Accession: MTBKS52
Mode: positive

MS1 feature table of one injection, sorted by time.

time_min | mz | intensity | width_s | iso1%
6.31 | 806.273 | 5.7e1 | 2 | -
6.31 | 197.150 | 4.9e1 | 3 | -
6.31 | 130.012 | 1.6e1 | 4 | -
6.32 | 128.957 | 4.7e1 | 4 | -
6.33 | 463.274 | 1.8e1 | 2 | -
6.34 | 186.956 | 3.4e1 | 4 | -
6.34 | 671.155 | 1.6e1 | 5 | -
6.37 | 478.123 | 4.8e1 | 2 | -
6.38 | 154.985 | 1.5e1 | 8 | -
6.39 | 824.226 | 8.6e1 | 3 | -
6.39 | 808.155 | 6.8e1 | 2 | -
6.39 | 418.059 | 3.0e1 | 3 | 47
6.40 | 1539.319 | 8.4e1 | 2 | -
6.40 | 1575.352 | 8.1e1 | 3 | -
6.40 | 817.135 | 7.9e1 | 3 | -
6.40 | 547.252 | 6.9e1 | 3 | -
6.40 | 743.158 | 5.4e1 | 4 | -
6.40 | 832.085 | 5.1e1 | 3 | -
6.40 | 833.091 | 4.4e1 | 3 | -
6.40 | 1541.327 | 4.3e1 | 3 | -
6.40 | 858.214 | 3.7e1 | 3 | -
6.40 | 879.091 | 3.5e1 | 2 | -
6.41 | 417.055 | 3.7e1 | 2 | -
6.42 | 141.963 | 5.0e1 | 13 | -
6.42 | 177.052 | 4.3e1 | 5 | -
6.42 | 158.006 | 3.3e1 | 12 | -
6.46 | 729.155 | 7.4e1 | 4 | -
6.47 | 166.084 | 3.7e1 | 3 | -
6.47 | 669.120 | 3.2e1 | 3 | -
6.47 | 639.134 | 2.4e1 | 4 | -
6.47 | 169.976 | 1.8e1 | 6 | -
6.48 | 405.098 | 5.9e1 | 4 | -
6.49 | 111.987 | 2.8e1 | 27 | -
6.49 | 128.954 | 5.2e1 | 17 | -
6.50 | 171.998 | 2.0e1 | 4 | -
6.53 | 141.960 | 3.2e1 | 5 | -
6.54 | 139.991 | 2.0e1 | 5 | -
6.55 | 509.106 | 2.6e1 | 3 | -
6.55 | 102.023 | 2.0e1 | 11 | -
6.55 | 130.016 | 1.7e1 | 5 | -
6.56 | 699.132 | 3.1e1 | 5 | -
6.59 | 130.972 | 6.0e1 | 7 | -
6.60 | 169.977 | 1.9e1 | 4 | -
6.61 | 549.273 | 5.0e1 | 4 | 53
6.61 | 800.236 | 1.9e1 | 5 | -
6.62 | 315.221 | 7.1e1 | 4 | -
6.62 | 271.196 | 3.8e1 | 3 | -
6.62 | 186.954 | 3.3e1 | 6 | -
6.62 | 801.213 | 2.8e1 | 4 | -
6.62 | 110.023 | 2.3e1 | 9 | -
6.65 | 130.015 | 2.1e1 | 4 | -
6.66 | 128.956 | 6.7e1 | 17 | -
6.66 | 141.965 | 4.6e1 | 8 | -
6.66 | 139.990 | 1.6e1 | 4 | -
6.67 | 212.166 | 1.6e1 | 3 | -
6.71 | 317.233 | 1.9e1 | 3 | -
6.74 | 558.145 | 2.5e1 | 3 | -
6.75 | 838.208 | 6.0e1 | 4 | -
6.75 | 803.174 | 5.0e1 | 4 | -
6.75 | 843.158 | 3.6e1 | 3 | -
6.77 | 141.961 | 4.2e1 | 10 | -
6.78 | 112.020 | 2.7e1 | 20 | -
6.78 | 114.977 | 1.5e1 | 10 | -
6.82 | 182.980 | 1.7e1 | 6 | -
6.82 | 154.989 | 2.0e1 | 5 | -
6.87 | 113.971 | 5.7e1 | 5 | -
6.87 | 110.021 | 2.1e1 | 7 | -
6.87 | 110.024 | 2.1e1 | 14 | -
6.89 | 130.011 | 2.2e1 | 4 | -
6.91 | 599.131 | 3.2e1 | 4 | -
6.92 | 154.986 | 1.9e1 | 4 | -
6.92 | 115.968 | 1.6e1 | 6 | -
6.93 | 158.006 | 3.4e1 | 6 | -
6.93 | 169.981 | 1.7e1 | 9 | -
6.93 | 128.956 | 5.8e1 | 11 | -
6.95 | 100.514 | 1.6e1 | 11 | -
6.95 | 171.992 | 1.5e1 | 5 | -
6.96 | 285.163 | 3.8e1 | 3 | -
6.98 | 271.054 | 6.9e1 | 4 | -
6.98 | 111.023 | 6.6e1 | 56 | -
6.98 | 186.954 | 4.4e1 | 8 | -
6.98 | 186.959 | 4.3e1 | 9 | -
6.99 | 557.131 | 8.9e1 | 4 | -
6.99 | 141.962 | 4.6e1 | 16 | -
6.99 | 600.272 | 3.1e1 | 4 | -
7.00 | 631.101 | 3.4e1 | 4 | 32
7.00 | 839.172 | 1.7e1 | 5 | -
7.01 | 498.121 | 3.2e1 | 4 | -
7.01 | 479.098 | 1.7e1 | 6 | -
7.01 | 509.122 | 1.7e1 | 5 | -
7.01 | 110.020 | 1.6e1 | 4 | -
7.03 | 329.056 | 2.1e1 | 5 | -
7.04 | 130.971 | 7.1e1 | 25 | -
7.05 | 111.990 | 2.7e1 | 5 | -
7.05 | 130.014 | 1.7e1 | 6 | -
7.06 | 158.006 | 3.0e1 | 7 | -
7.07 | 115.968 | 2.0e1 | 7 | -
7.08 | 429.983 | 4.6e1 | 3 | -
7.08 | 426.009 | 4.1e1 | 3 | -
7.08 | 685.075 | 3.4e1 | 3 | -
7.09 | 128.954 | 4.9e1 | 5 | -
7.14 | 374.276 | 4.4e1 | 6 | -
7.15 | 360.255 | 6.7e1 | 6 | -
7.15 | 682.160 | 6.6e1 | 3 | 58
7.15 | 1094.406 | 5.0e1 | 4 | -
7.15 | 424.134 | 4.7e1 | 3 | -
7.15 | 764.231 | 1.6e1 | 4 | -
7.15 | 1038.502 | 5.8e1 | 3 | -
7.15 | 171.103 | 5.7e1 | 5 | -
7.15 | 1093.443 | 3.9e1 | 4 | -
7.15 | 265.207 | 3.8e1 | 3 | -
7.15 | 121.107 | 2.8e1 | 3 | -
7.15 | 425.145 | 2.3e1 | 4 | -
7.15 | 283.106 | 1.8e1 | 5 | -
7.15 | 111.087 | 1.5e1 | 4 | -
7.16 | 706.317 | 7.7e1 | 3 | -
7.16 | 1092.407 | 7.6e1 | 3 | -
7.16 | 133.104 | 7.1e1 | 4 | -
7.16 | 135.119 | 7.0e1 | 4 | -
7.16 | 692.299 | 5.3e1 | 3 | -
7.16 | 107.091 | 4.2e1 | 3 | -
7.16 | 475.314 | 2.7e1 | 3 | -
7.16 | 131.092 | 2.5e1 | 3 | -
7.16 | 363.155 | 2.3e1 | 4 | -
7.17 | 266.052 | 8.4e1 | 3 | -
7.17 | 365.118 | 6.7e1 | 4 | -
7.17 | 239.177 | 5.0e1 | 5 | -
7.17 | 488.317 | 4.8e1 | 3 | -
7.17 | 267.055 | 4.4e1 | 6 | -
7.17 | 1095.401 | 2.8e1 | 4 | -
7.17 | 382.135 | 2.1e1 | 4 | -
7.18 | 307.077 | 6.5e1 | 5 | -
7.18 | 387.123 | 3.4e1 | 3 | -
7.21 | 128.959 | 4.6e1 | 4 | -
7.22 | 115.969 | 2.0e1 | 4 | -
7.23 | 110.021 | 1.5e1 | 6 | -
7.24 | 158.005 | 3.9e1 | 21 | -
7.24 | 130.011 | 2.1e1 | 6 | -
7.26 | 112.021 | 3.7e1 | 15 | -
7.27 | 111.989 | 2.7e1 | 3 | -
7.28 | 111.024 | 6.5e1 | 9 | -
7.28 | 100.512 | 2.2e1 | 9 | -
7.29 | 659.091 | 4.9e1 | 3 | -
7.29 | 549.103 | 3.8e1 | 3 | -
7.30 | 141.963 | 4.4e1 | 17 | -
7.31 | 110.023 | 2.3e1 | 19 | -
7.31 | 154.988 | 1.5e1 | 6 | -
7.31 | 159.968 | 1.5e1 | 6 | -
7.32 | 113.969 | 6.3e1 | 12 | -
7.34 | 111.986 | 2.4e1 | 9 | -
7.35 | 130.014 | 1.8e1 | 5 | -
7.37 | 100.516 | 1.5e1 | 16 | -
7.37 | 186.956 | 4.1e1 | 16 | -
7.37 | 182.971 | 1.5e1 | 3 | -
7.38 | 226.173 | 4.5e1 | 2 | -
7.39 | 130.009 | 1.9e1 | 7 | -
7.40 | 130.969 | 5.8e1 | 4 | -
7.40 | 396.202 | 3.6e1 | 4 | -
7.47 | 130.971 | 6.0e1 | 9 | -
7.47 | 112.020 | 3.4e1 | 12 | -
7.48 | 112.966 | 1.8e1 | 10 | -
7.48 | 331.069 | 1.9e1 | 7 | -
7.49 | 102.017 | 1.9e1 | 9 | -
7.49 | 111.990 | 1.9e1 | 7 | -
7.51 | 283.052 | 5.7e1 | 3 | -
7.51 | 324.074 | 3.2e1 | 5 | -
7.52 | 323.071 | 8.2e1 | 3 | -
7.52 | 510.160 | 7.6e1 | 3 | -
7.52 | 183.137 | 2.3e1 | 3 | -
7.52 | 111.984 | 2.3e1 | 2 | -
7.53 | 238.061 | 5.6e1 | 4 | -
7.53 | 211.129 | 4.4e1 | 3 | -
7.53 | 123.121 | 1.6e1 | 4 | -
7.53 | 130.014 | 1.6e1 | 6 | -
7.56 | 389.152 | 3.9e1 | 3 | -
7.57 | 819.266 | 1.5e1 | 4 | -
7.58 | 661.444 | 5.3e1 | 4 | -
7.58 | 723.353 | 4.6e1 | 4 | 62
7.58 | 107.090 | 2.8e1 | 11 | -
7.58 | 427.157 | 1.9e1 | 3 | -
7.58 | 135.079 | 1.5e1 | 3 | -
7.59 | 1044.556 | 8.0e1 | 3 | 83
7.59 | 699.380 | 7.5e1 | 4 | -
7.59 | 1045.550 | 7.1e1 | 3 | -
7.59 | 1068.521 | 3.9e1 | 5 | -
7.59 | 125.099 | 3.4e1 | 4 | -
7.59 | 279.216 | 3.4e1 | 4 | -
7.59 | 241.190 | 3.1e1 | 5 | -
7.59 | 330.252 | 3.0e1 | 2 | -
7.59 | 1102.471 | 2.9e1 | 4 | -
7.59 | 736.328 | 2.6e1 | 5 | -
7.59 | 599.144 | 2.6e1 | 5 | -
7.59 | 1109.433 | 2.3e1 | 4 | -
7.59 | 1016.587 | 1.9e1 | 2 | -
7.59 | 135.119 | 8.5e1 | 4 | -
7.59 | 710.345 | 8.2e1 | 4 | 56
7.59 | 721.344 | 7.6e1 | 5 | -
7.59 | 167.144 | 7.4e1 | 4 | -
7.59 | 596.257 | 7.2e1 | 5 | -
7.59 | 362.274 | 7.0e1 | 6 | 19
